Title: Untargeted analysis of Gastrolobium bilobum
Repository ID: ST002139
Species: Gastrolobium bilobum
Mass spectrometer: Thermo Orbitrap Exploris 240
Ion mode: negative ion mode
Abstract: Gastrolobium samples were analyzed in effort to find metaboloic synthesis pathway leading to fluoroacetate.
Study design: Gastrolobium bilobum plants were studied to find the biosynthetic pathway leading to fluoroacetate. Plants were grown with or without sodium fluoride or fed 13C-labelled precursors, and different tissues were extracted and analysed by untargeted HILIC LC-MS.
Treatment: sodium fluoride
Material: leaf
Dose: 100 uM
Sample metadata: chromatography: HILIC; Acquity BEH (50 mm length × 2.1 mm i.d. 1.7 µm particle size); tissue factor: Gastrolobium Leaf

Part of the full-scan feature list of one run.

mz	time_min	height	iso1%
271.0048	1.37	2.4e5	11
215.9365	1.37	6.6e4	-
227.9367	1.38	6.8e4	-
321.9037	1.38	6.7e4	-
145.9417	1.38	6.1e4	-
146.9386	1.38	6.7e5	-
475.1821	1.38	3.5e5	27
188.9332	1.38	1.2e5	-
277.9367	1.38	6.6e4	-
368.0846	1.38	5.3e4	-
114.0309	1.38	4.7e5	-
210.0408	1.38	3.2e5	-
105.0103	1.38	3.1e5	-
97.0043	1.38	2.1e5	-
59.0138	1.38	1.2e5	-
271.9213	1.38	7.6e4	-
441.1977	1.38	6.8e4	-
207.9311	1.38	5.7e4	-
371.0007	1.38	5.4e4	-
158.0339	1.38	3.1e5	-
473.1247	1.38	2.4e5	19
285.9086	1.38	1.9e5	-
140.0102	1.38	1.8e5	-
225.8972	1.38	1.1e5	-
369.0003	1.38	7.7e4	-
297.9649	1.38	6.6e4	-
235.9261	1.39	4.9e5	-
129.9364	1.39	1.8e5	-
337.0628	1.39	1.6e5	-
281.9500	1.39	1.3e5	-
275.8797	1.39	1.2e5	-
227.0568	1.39	8.4e4	-
331.9326	1.39	7.7e4	-
271.0296	1.39	5.4e5	8
173.9262	1.39	3.5e5	-
415.0058	1.39	7.9e4	-
162.8934	1.39	6.1e4	-
257.9135	1.39	5.6e4	-
256.9616	1.39	4.2e5	8
302.9671	1.39	2.7e5	-
321.0265	1.39	2.1e5	-
351.0575	1.39	1.9e5	-
353.0366	1.39	1.3e5	-
229.8742	1.39	7.5e4	-
495.1071	1.39	7.1e4	-
80.0016	1.39	5.6e4	-
225.0242	1.39	4.6e5	7
382.1280	1.39	2.8e5	16
380.1214	1.39	1.2e5	-
240.9981	1.39	9.4e4	-
406.1240	1.39	5.9e4	-
497.1672	1.39	5.8e4	-
222.0772	1.40	1.1e5	-
324.9490	1.40	5.5e4	-
224.0839	1.40	3.2e5	-
248.0800	1.40	2.3e5	32
436.9875	1.40	6.0e4	-
102.9488	1.40	1.4e5	-
353.0544	1.40	5.8e4	-
336.8588	1.40	2.1e5	-
370.9545	1.40	9.6e4	-
324.0727	1.40	7.8e4	-
168.0666	1.40	6.9e4	-
254.9352	1.40	8.2e4	-
191.9321	1.40	6.3e4	-
256.9330	1.40	5.7e4	-
341.8352	1.41	1.6e5	26
207.9186	1.41	1.4e5	-
304.0287	1.41	5.7e4	-
349.8672	1.41	1.2e5	-
199.8869	1.41	1.1e5	-
136.9098	1.41	8.4e4	-
194.9243	1.41	6.8e4	-
430.1800	1.41	6.0e4	-
241.0722	1.41	5.4e4	-
451.1376	1.41	2.9e5	24
529.1536	1.41	6.1e4	-
478.1566	1.41	6.9e5	23
201.0535	1.41	3.2e5	-
211.0823	1.41	2.5e5	-
141.8680	1.41	1.2e5	-
422.1306	1.41	9.6e4	-
339.8383	1.42	3.7e5	-
429.1767	1.42	2.4e5	-
165.0768	1.42	2.4e5	-
378.8101	1.42	5.7e4	-
89.0244	1.42	5.4e5	-
228.0726	1.42	1.7e5	-
326.8300	1.42	8.5e4	-
482.7894	1.42	5.3e4	-
216.8769	1.42	2.5e5	-
146.9660	1.42	2.4e5	-
203.0506	1.42	1.2e5	-
289.0872	1.42	1.2e5	-
335.8911	1.42	1.2e5	-
279.0697	1.42	1.1e5	-
241.8990	1.42	9.4e4	-
126.8810	1.42	8.2e4	-
190.8425	1.42	7.1e4	-
212.8846	1.42	5.6e4	-
